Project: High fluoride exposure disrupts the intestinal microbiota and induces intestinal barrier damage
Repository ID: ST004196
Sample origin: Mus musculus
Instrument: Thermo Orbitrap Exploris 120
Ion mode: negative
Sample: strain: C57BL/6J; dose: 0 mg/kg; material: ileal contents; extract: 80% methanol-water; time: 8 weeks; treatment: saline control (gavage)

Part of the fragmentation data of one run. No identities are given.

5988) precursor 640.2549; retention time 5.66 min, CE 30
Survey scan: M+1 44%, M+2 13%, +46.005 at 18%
≤ 5 %: 101.9337 145.9232 367.2590 580.2340 | 5–25 %: 536.2429 | > 60 %: 100.9334 144.9231

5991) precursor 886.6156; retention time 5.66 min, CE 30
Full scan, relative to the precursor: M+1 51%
≤ 5 %: 224.0689 481.3116 | 5–25 %: 392.2877 | 25–60 %: 255.2322 480.3080 | > 60 %: 391.2836

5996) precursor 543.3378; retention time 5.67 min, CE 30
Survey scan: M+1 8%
5–25 %: 152.9956 224.0689 226.0737 481.3119 | 25–60 %: 258.2413 482.3143 483.3170 | > 60 %: 255.2324 256.2357 257.2386

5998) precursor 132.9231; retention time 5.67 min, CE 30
≤ 5 %: 116.9207 | 5–25 %: 100.9334 | 25–60 %: 132.9231 | > 60 %: 115.9205

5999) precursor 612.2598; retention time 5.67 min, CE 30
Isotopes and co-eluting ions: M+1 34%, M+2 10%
≤ 5 %: 101.0241 | 25–60 %: 117.9284 118.9256 | > 60 %: 116.9283

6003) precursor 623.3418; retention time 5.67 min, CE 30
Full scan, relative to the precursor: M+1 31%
≤ 5 %: 113.0242 128.0343 447.3848 | > 60 %: 128.0099

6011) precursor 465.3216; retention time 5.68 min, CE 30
> 60 %: 96.9599

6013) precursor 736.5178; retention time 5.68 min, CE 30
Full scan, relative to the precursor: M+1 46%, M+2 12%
≤ 5 %: 81.9482 277.2158 279.2328 | > 60 %: 736.5168

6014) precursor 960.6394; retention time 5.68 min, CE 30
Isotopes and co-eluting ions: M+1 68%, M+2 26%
5–25 %: 255.2325 466.3064 480.3085 | > 60 %: 465.3032

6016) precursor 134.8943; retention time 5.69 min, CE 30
≤ 5 %: 117.9180 | > 60 %: 134.8943

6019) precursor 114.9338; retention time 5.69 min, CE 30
≤ 5 %: 41.9983 47.9627 71.0136 97.9312 | 5–25 %: 99.9257 | > 60 %: 114.9339

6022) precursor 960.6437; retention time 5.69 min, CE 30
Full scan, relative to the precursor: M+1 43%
5–25 %: 255.2325 466.3067 480.3084 | > 60 %: 465.3032

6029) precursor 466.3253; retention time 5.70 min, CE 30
> 60 %: 96.9599

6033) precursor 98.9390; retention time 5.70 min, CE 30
≤ 5 %: 55.0189 62.0892 | > 60 %: 98.9390

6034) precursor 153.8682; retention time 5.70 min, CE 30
> 60 %: 153.8683

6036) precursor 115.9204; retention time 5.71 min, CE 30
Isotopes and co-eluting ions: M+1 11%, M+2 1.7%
≤ 5 %: 99.9257 | > 60 %: 115.9204

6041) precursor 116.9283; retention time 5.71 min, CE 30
≤ 5 %: 73.0294 99.9257 | > 60 %: 116.9283

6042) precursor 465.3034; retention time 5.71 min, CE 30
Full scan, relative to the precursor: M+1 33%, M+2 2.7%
5–25 %: 96.9599 | > 60 %: 465.3026

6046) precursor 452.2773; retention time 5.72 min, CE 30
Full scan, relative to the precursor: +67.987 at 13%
≤ 5 %: 256.2360 406.2654 | 5–25 %: 196.0377 407.2791 452.2794 | > 60 %: 255.2323

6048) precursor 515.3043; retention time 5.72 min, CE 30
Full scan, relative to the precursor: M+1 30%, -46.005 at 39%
≤ 5 %: 57.2570 | > 60 %: 515.3029

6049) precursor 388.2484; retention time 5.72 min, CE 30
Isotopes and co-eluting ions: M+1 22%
≤ 5 %: 60.9931 | 5–25 %: 72.0454 84.0452 257.2275 326.2487 340.2262 | 25–60 %: 104.0351 | > 60 %: 74.0246 358.2375 388.2513

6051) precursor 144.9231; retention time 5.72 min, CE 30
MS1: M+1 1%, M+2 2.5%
> 60 %: 100.9333

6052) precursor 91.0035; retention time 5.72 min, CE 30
> 60 %: 44.9981

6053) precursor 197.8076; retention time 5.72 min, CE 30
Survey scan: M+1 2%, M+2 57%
25–60 %: 160.8418 | > 60 %: 162.8388 197.8076

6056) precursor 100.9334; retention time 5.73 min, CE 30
≤ 5 %: 99.9256 | > 60 %: 100.9334

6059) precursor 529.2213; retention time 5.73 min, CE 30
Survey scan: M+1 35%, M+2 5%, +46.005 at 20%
5–25 %: 100.9334 222.9811 255.2323 407.1994 431.1995 445.1787 449.2106 480.3091 529.2167 | > 60 %: 116.9283

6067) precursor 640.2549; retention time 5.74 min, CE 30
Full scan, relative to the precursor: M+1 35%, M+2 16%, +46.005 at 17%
≤ 5 %: 335.2691 355.2619 368.2605 | 5–25 %: 116.9280 241.2168 367.2593 397.2692 536.2443 | > 60 %: 100.9334 144.9232

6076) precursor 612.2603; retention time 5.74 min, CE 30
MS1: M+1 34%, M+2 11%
≤ 5 %: 117.9285 | > 60 %: 116.9282

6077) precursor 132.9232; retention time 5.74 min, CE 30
≤ 5 %: 116.9203 | 5–25 %: 100.9334 | 25–60 %: 132.9231 | > 60 %: 115.9204

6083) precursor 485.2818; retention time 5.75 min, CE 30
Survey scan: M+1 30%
≤ 5 %: 53.9211 100.9332 116.9283 155.1903 216.9764 219.2392 234.9863 258.9866 276.9972 | > 60 %: 485.2804

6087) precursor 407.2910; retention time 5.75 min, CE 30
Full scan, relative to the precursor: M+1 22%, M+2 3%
≤ 5 %: 101.0717 109.0404 116.9284 | 5–25 %: 128.0350 278.2486 363.3003 389.2794 | > 60 %: 127.0510 145.0616 345.2901

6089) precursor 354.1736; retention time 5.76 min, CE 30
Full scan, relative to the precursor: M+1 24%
≤ 5 %: 79.9574 136.8497 | 25–60 %: 124.0072 | > 60 %: 354.1733

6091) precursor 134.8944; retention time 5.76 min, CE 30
≤ 5 %: 117.9178 | > 60 %: 134.8943

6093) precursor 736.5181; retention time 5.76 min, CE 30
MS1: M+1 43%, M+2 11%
≤ 5 %: 81.8371 | > 60 %: 736.5171

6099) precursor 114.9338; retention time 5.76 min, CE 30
≤ 5 %: 71.0136 97.9309 | 5–25 %: 99.9255 | > 60 %: 114.9338

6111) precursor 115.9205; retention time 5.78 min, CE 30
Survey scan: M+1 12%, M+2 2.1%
≤ 5 %: 99.9256 | > 60 %: 115.9204

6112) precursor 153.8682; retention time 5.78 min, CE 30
> 60 %: 153.8683

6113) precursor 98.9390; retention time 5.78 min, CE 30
≤ 5 %: 55.0188 | > 60 %: 98.9389

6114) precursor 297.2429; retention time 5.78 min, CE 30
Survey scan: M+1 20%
≤ 5 %: 134.8945 | > 60 %: 297.2423

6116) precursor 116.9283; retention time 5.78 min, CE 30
≤ 5 %: 99.9257 | > 60 %: 116.9283

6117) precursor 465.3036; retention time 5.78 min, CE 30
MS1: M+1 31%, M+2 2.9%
5–25 %: 96.9599 | > 60 %: 465.3026

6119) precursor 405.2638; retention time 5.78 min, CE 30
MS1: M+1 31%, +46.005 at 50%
≤ 5 %: 269.2453 343.2618 369.2369 372.2197 | 5–25 %: 150.0682 162.0681 227.1649 | 25–60 %: 177.0917 387.2526 | > 60 %: 405.2586

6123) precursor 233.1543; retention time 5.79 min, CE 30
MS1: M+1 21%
≤ 5 %: 197.8561 | > 60 %: 233.1541

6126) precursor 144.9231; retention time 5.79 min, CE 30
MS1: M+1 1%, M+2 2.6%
≤ 5 %: 101.9335 144.9232 | > 60 %: 100.9334

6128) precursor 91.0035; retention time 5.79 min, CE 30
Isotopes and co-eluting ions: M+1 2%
> 60 %: 44.9981

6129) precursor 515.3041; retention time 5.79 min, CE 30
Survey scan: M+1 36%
≤ 5 %: 57.2570 | > 60 %: 515.3027

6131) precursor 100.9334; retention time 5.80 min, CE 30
≤ 5 %: 99.9258 | > 60 %: 100.9334

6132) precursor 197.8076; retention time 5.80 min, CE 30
5–25 %: 160.8418 | > 60 %: 162.8388 197.8076

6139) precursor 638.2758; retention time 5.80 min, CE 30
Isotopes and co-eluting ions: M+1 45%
≤ 5 %: 117.9284 | > 60 %: 116.9283

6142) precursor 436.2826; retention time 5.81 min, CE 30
≤ 5 %: 152.9958 390.2725 391.2823 393.3107 | 5–25 %: 78.9589 140.0117 239.2380 375.2295 | 25–60 %: 196.0377 | > 60 %: 436.2826

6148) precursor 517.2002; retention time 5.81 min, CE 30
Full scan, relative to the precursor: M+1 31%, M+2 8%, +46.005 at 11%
5–25 %: 115.9444 116.9283 130.0145 169.9544 170.9392 371.2701 437.1908 455.2022 481.1774 | > 60 %: 100.9334

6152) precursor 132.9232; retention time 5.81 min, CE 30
≤ 5 %: 116.9203 | 5–25 %: 100.9334 | 25–60 %: 132.9231 | > 60 %: 115.9204

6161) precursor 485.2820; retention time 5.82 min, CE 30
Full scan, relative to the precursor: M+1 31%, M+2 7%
≤ 5 %: 53.9210 99.9256 100.9333 114.0191 116.9282 131.0459 399.2643 417.2744 | > 60 %: 485.2794

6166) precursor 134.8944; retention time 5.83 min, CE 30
≤ 5 %: 117.9181 | > 60 %: 134.8943

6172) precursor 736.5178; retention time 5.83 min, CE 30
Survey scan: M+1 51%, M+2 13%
≤ 5 %: 116.9283 279.2336 | > 60 %: 736.5168

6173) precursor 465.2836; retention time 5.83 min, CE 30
5–25 %: 181.0697 269.2482 421.2916 | 25–60 %: 180.0662 | > 60 %: 96.9599

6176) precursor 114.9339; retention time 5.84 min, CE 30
≤ 5 %: 97.9311 99.9256 | > 60 %: 114.9338

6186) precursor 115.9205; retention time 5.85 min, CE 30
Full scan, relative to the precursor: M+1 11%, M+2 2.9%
≤ 5 %: 99.9257 | > 60 %: 115.9204

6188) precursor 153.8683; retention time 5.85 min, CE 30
> 60 %: 153.8683

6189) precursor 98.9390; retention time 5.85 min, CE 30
≤ 5 %: 97.9312 98.9070 98.9610 99.0087 | > 60 %: 98.9389
